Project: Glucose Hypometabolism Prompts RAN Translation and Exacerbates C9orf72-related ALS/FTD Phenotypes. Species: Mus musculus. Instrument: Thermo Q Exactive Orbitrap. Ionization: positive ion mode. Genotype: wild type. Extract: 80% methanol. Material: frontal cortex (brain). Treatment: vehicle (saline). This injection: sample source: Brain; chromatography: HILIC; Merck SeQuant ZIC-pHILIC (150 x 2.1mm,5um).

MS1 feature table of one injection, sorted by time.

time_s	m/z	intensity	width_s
55	153.066	2.8e4	107
70	170.128	4.8e4	30
78	265.176	4.1e4	41
81	136.061	4.0e5	15
88	136.061	3.9e5	10
94	100.112	2.0e5	32
95	101.107	2.1e4	36
100	136.061	3.8e5	11
106	136.061	3.7e5	100
106	104.107	1.8e5	19
110	554.174	6.7e4	9
110	628.192	6.1e4	8
110	480.155	4.5e4	9
110	702.211	4.0e4	8
110	776.229	3.4e4	7
110	463.129	2.5e4	9
111	449.347	7.0e4	16
111	973.600	3.8e4	10
111	78.825	2.3e4	7
111	654.330	2.3e4	9
113	81.271	3.8e4	7
113	76.379	3.1e4	10
113	83.717	3.1e4	8
114	625.727	3.8e5	13
114	863.534	3.4e5	16
114	655.078	1.6e5	13
114	907.561	1.6e5	16
114	929.574	1.1e5	13
114	669.753	1.0e5	12
114	517.830	5.2e4	12
114	316.284	4.5e4	17
114	699.103	4.3e4	13
114	71.488	3.7e4	5
114	73.933	3.7e4	9
114	86.163	3.3e4	5
114	409.280	3.0e4	8
114	505.409	2.8e4	5
114	996.114	2.6e4	7
114	168.946	2.5e4	61
114	91.055	2.1e4	9
